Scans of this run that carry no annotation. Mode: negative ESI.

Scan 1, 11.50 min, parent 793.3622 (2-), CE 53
- 112.987 (100)
- 656.886 (49)
- 520.911 (47)
- 588.898 (30)
- 724.874 (15)
- 384.935 (14)
- 248.961 (11)
- 452.922 (11)
- 180.974 (10)
- 316.948 (9)
- 928.832 (5)
- 860.849 (5)
- 1064.813 (5)
- 996.820 (4)
- 1132.792 (4)
- 520.991 (1)
- 657.885 (1)
- 1200.785 (1)
- 521.915 (1)
- 588.803 (1)
- 1133.807 (1)
- 589.906 (1)
- 248.985 (1)
- 929.834 (1)

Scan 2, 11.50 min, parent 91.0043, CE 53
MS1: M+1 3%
- 74.317 (100)
- 86.964 (92)

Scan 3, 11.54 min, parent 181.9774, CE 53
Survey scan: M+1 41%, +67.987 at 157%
- 91.975 (100)
- 67.624 (49)
- 61.813 (49)
- 54.579 (42)

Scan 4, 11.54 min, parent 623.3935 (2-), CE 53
- 91.975 (100)
- 533.907 (36)
- 112.988 (34)
- 127.954 (30)
- 682.614 (30)
- 364.614 (29)
- 436.408 (29)
- 304.088 (28)

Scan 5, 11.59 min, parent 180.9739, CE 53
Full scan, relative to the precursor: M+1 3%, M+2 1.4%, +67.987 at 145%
- 112.987 (100)
- 101.621 (8)
- 139.583 (7)
- 102.201 (7)
- 59.161 (6)
- 51.752 (6)
- 59.244 (6)
- 70.394 (6)
- 57.050 (5)

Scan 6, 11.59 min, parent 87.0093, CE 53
- 87.009 (100)
- 81.475 (17)
- 60.485 (16)
- 71.068 (16)
- 54.466 (14)
- 56.270 (12)

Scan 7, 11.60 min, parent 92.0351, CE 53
- 92.035 (100)
- 67.076 (7)
- 86.774 (6)

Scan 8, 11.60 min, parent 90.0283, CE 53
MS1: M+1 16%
- 90.028 (100)
- 68.690 (8)
- 52.649 (6)
- 50.783 (6)
- 59.130 (6)
- 53.746 (6)

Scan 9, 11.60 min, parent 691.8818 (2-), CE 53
- 112.987 (100)
- 984.407 (17)
- 292.134 (17)
- 844.706 (17)
- 186.061 (15)
- 106.623 (14)
- 464.907 (14)
- 106.760 (14)
- 148.800 (14)
- 111.569 (13)
- 258.371 (13)
- 213.860 (13)

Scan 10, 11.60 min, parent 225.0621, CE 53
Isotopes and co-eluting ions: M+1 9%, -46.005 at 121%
- 91.973 (100)
- 91.978 (50)
- 220.932 (41)
- 67.077 (36)
- 56.968 (33)
- 55.930 (33)

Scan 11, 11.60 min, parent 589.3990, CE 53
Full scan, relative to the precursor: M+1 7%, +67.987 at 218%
- 112.987 (100)
- 316.948 (27)
- 452.923 (20)
- 384.936 (13)
- 248.961 (4)
- 520.910 (4)
- 84.991 (3)
- 180.975 (2)
- 91.973 (1)
- 113.991 (1)
- 316.910 (1)

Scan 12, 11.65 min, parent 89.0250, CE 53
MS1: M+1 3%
- 89.025 (100)
- 71.014 (3)
- 87.009 (2)

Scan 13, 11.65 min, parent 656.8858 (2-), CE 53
- 112.987 (100)
- 520.910 (33)
- 384.936 (22)
- 452.923 (13)
- 588.898 (8)
- 316.947 (5)
- 180.974 (4)
- 248.960 (4)
- 656.887 (2)

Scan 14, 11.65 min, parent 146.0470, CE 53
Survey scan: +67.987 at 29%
- 102.057 (100)
- 128.037 (41)
- 146.047 (31)
- 74.025 (3)

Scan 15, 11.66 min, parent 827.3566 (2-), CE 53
- 248.961 (100)
- 928.836 (91)
- 180.974 (84)
- 996.816 (80)
- 316.947 (73)
- 792.858 (72)
- 452.923 (65)
- 1064.812 (63)
- 860.852 (61)
- 1200.787 (60)
- 724.873 (60)
- 520.912 (56)
- 384.936 (54)
- 1132.800 (54)
- 656.887 (53)
- 588.897 (47)
- 1268.776 (44)
- 1133.808 (41)
- 997.835 (26)
- 1226.149 (25)
- 1168.429 (24)
- 1067.511 (23)
- 266.007 (19)
- 371.215 (18)
- 383.195 (17)
- 231.179 (15)
- 174.475 (15)
- 233.378 (14)
- 148.459 (13)
- 187.260 (13)
- 190.623 (12)
- 141.788 (11)
- 113.989 (11)
- 120.297 (9)

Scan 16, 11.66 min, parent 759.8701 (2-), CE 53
- 112.987 (100)
- 248.960 (14)
- 316.948 (13)
- 792.859 (12)
- 384.937 (10)
- 1284.968 (9)
- 115.015 (9)
- 525.033 (8)
- 1431.138 (8)
- 546.204 (7)
- 662.106 (7)
- 113.548 (7)
- 447.246 (7)
- 698.477 (7)
- 139.573 (7)
- 144.007 (7)
- 173.366 (6)

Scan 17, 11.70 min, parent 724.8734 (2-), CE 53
- 112.987 (100)
- 588.898 (40)
- 452.923 (25)
- 520.910 (17)
- 656.887 (8)
- 384.935 (5)
- 180.974 (5)
- 316.947 (5)
- 248.960 (4)
- 724.874 (4)
- 792.860 (2)
- 452.987 (1)

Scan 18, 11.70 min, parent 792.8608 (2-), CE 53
- 112.987 (100)
- 656.886 (59)
- 520.911 (51)
- 588.899 (36)
- 724.875 (17)
- 452.922 (12)
- 384.935 (12)
- 180.974 (11)
- 792.860 (10)
- 248.961 (8)
- 316.947 (7)
- 996.829 (4)
- 928.838 (4)
- 860.851 (3)
- 1200.769 (3)
- 1064.813 (3)
- 1132.792 (2)
- 984.165 (1)
- 1357.488 (1)
- 467.712 (1)

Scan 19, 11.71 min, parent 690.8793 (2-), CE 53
- 112.987 (100)
- 452.923 (17)
- 588.900 (16)
- 316.947 (12)
- 248.961 (11)
- 520.911 (10)
- 860.842 (10)
- 178.839 (9)
- 137.948 (9)
- 544.943 (9)
- 792.871 (9)
- 332.938 (9)
- 384.935 (9)
- 172.786 (8)
- 292.410 (8)
- 375.609 (8)
- 273.925 (8)
- 322.293 (8)
- 204.590 (8)
- 169.756 (7)

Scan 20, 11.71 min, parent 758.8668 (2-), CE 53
- 112.987 (100)
- 792.860 (14)
- 928.837 (12)
- 248.961 (12)
- 180.974 (11)
- 860.848 (10)
- 316.948 (9)
- 724.872 (9)
- 588.896 (9)
- 996.823 (8)
- 520.913 (7)
- 1064.809 (7)
- 656.886 (6)
- 452.923 (5)
- 384.934 (5)
- 208.682 (4)
- 362.075 (4)
- 263.784 (4)
- 475.481 (3)
- 252.780 (3)

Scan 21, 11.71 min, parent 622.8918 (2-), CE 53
- 91.973 (100)
- 1229.614 (76)
- 337.718 (74)
- 91.978 (64)
- 487.522 (60)
- 274.258 (60)
- 189.896 (57)
- 715.232 (55)
- 597.041 (53)
- 169.068 (51)
- 105.173 (48)

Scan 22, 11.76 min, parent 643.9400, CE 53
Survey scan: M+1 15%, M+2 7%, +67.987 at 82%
- 168.029 (100)
- 100.041 (65)
- 236.016 (44)
- 507.965 (23)
- 371.990 (7)
- 98.026 (6)
- 575.956 (6)
- 439.977 (5)
- 140.034 (4)
- 91.974 (4)
- 72.009 (3)
- 112.987 (3)
- 236.038 (3)
- 370.004 (3)
- 258.884 (2)
- 231.147 (2)
- 82.907 (2)
- 63.086 (2)
- 66.973 (2)
- 77.909 (2)

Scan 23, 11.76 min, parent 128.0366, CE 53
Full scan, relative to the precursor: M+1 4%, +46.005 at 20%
- 128.037 (100)
- 91.975 (28)
- 77.871 (11)
- 76.042 (11)

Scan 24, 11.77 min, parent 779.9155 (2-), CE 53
- 236.016 (100)
- 168.029 (96)
- 643.941 (43)
- 507.968 (15)
- 711.930 (12)
- 779.915 (11)
- 575.955 (9)
- 304.003 (8)
- 112.987 (5)
- 359.045 (5)
- 140.034 (5)
- 512.167 (4)
- 1453.413 (4)
- 686.296 (3)
- 295.978 (3)
- 277.711 (3)
- 327.076 (3)
- 154.804 (2)

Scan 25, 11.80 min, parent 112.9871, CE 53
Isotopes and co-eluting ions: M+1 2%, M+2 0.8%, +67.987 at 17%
- 84.991 (100)
- 91.974 (39)
- 66.825 (34)
- 64.968 (25)

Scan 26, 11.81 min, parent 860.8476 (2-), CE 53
- 588.898 (100)
- 724.874 (99)
- 656.888 (54)
- 792.859 (34)
- 180.974 (28)
- 520.909 (26)
- 248.960 (21)
- 860.848 (19)
- 452.922 (18)
- 1064.817 (13)
- 316.947 (11)
- 1200.790 (10)
- 384.935 (10)
- 996.829 (9)
- 1132.800 (9)
- 928.837 (9)
- 724.996 (7)
- 1336.754 (7)
- 588.985 (6)
- 1268.750 (6)
- 1442.212 (5)
- 1356.938 (5)
- 1318.552 (4)
- 453.913 (4)
- 323.463 (3)
- 240.989 (3)
- 156.938 (3)
- 153.796 (2)
- 133.711 (2)
- 177.064 (2)
- 141.100 (2)
- 123.061 (2)

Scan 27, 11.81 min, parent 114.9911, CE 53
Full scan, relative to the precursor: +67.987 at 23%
- 91.972 (100)
- 91.978 (89)
- 76.086 (49)
- 66.178 (44)

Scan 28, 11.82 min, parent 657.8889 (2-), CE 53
- 112.987 (100)
- 521.915 (47)
- 113.990 (24)
- 453.926 (20)
- 384.936 (15)
- 589.899 (15)
- 385.939 (13)
- 91.978 (13)
- 91.972 (11)
- 953.730 (9)
- 1171.423 (6)
- 506.941 (6)
- 355.839 (6)
- 360.551 (6)
- 250.668 (6)
- 695.927 (6)
- 216.182 (6)
- 102.476 (5)
- 94.829 (5)
- 102.096 (5)

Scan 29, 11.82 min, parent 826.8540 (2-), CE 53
- 248.962 (100)
- 1064.808 (99)
- 1132.801 (89)
- 928.841 (76)
- 996.829 (69)
- 316.947 (60)
- 180.974 (59)
- 1200.792 (58)
- 792.857 (54)
- 384.938 (52)
- 656.887 (45)
- 452.924 (41)
- 520.910 (39)
- 860.847 (38)
- 724.879 (38)
- 588.898 (34)
- 1536.896 (32)
- 601.693 (32)
- 408.373 (30)
- 650.562 (26)
- 275.110 (25)
- 367.106 (22)
- 265.623 (21)
- 156.060 (20)
- 214.245 (20)
- 133.571 (16)

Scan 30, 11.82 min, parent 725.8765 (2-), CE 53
- 112.987 (100)
- 589.900 (43)
- 453.926 (18)
- 452.924 (17)
- 113.990 (16)
- 521.916 (14)
- 588.898 (10)
- 657.885 (8)
- 922.005 (6)
- 310.890 (6)
- 128.828 (5)
- 594.215 (5)
- 225.680 (5)
- 241.626 (5)
- 150.244 (4)

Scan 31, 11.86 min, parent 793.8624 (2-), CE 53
- 112.987 (100)
- 657.891 (47)
- 521.914 (20)
- 520.909 (18)
- 1582.103 (18)
- 589.904 (17)
- 725.882 (17)
- 113.990 (15)
- 530.338 (14)
- 248.961 (13)
- 919.458 (12)
- 458.027 (12)
- 325.775 (11)
- 289.586 (10)
- 180.976 (9)
- 305.771 (9)
- 242.518 (9)
- 127.597 (6)
- 111.764 (6)
- 115.468 (6)

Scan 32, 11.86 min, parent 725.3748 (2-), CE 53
- 112.987 (100)
- 588.898 (37)
- 452.923 (31)
- 520.910 (17)
- 656.888 (9)
- 316.947 (8)
- 180.975 (6)
- 384.936 (6)
- 248.961 (5)
- 792.861 (2)
- 860.843 (2)
- 588.804 (2)
- 101.373 (1)
- 399.399 (1)
- 217.835 (1)

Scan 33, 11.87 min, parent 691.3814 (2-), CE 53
- 112.987 (100)
- 1045.525 (15)
- 588.903 (14)
- 507.862 (13)
- 127.466 (12)
- 1240.000 (12)
- 593.873 (11)
- 170.702 (11)
- 272.572 (11)
- 379.577 (11)
- 287.851 (10)

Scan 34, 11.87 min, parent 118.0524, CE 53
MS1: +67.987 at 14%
- 74.025 (100)
- 72.009 (36)
- 118.052 (32)
- 81.872 (10)
- 57.052 (8)

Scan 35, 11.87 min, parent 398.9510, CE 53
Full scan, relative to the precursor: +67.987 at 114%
- 271.428 (100)
- 112.987 (91)
- 381.434 (90)
- 50.092 (86)
- 62.588 (83)
- 101.439 (78)

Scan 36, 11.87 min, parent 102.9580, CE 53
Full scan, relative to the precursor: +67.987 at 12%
- 59.014 (100)
- 73.030 (39)
- 57.034 (38)
- 51.947 (22)

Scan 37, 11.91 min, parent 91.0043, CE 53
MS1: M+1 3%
- 83.163 (100)
- 58.686 (87)
- 71.505 (84)
- 63.984 (81)
- 56.473 (76)

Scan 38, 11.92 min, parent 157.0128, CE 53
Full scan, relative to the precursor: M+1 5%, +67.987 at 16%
- 89.025 (100)
- 93.669 (3)
- 99.317 (3)
- 115.240 (3)
- 67.237 (3)

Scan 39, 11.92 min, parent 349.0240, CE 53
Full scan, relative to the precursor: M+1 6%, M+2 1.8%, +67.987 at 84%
- 145.063 (100)
- 213.051 (36)
- 127.053 (21)
- 112.987 (16)
- 128.037 (9)
- 84.046 (8)
- 125.037 (6)
- 58.030 (5)
- 74.025 (4)
- 109.042 (4)
- 167.045 (4)
- 86.025 (4)
- 281.037 (4)
- 82.925 (3)
- 115.022 (3)

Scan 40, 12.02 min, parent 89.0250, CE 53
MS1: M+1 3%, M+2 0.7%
- 89.025 (100)
- 71.014 (3)
- 87.009 (2)

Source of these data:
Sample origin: Rattus norvegicus
Mass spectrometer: Thermo Q Exactive Orbitrap
Run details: treatment: vehicle (saline); material: serum; time: 3 weeks treatment; health: control (group housed); group: Control; chromatography: HILIC; SeQuant ZIC-HILIC (150 x 2.1mm,5um)
Study: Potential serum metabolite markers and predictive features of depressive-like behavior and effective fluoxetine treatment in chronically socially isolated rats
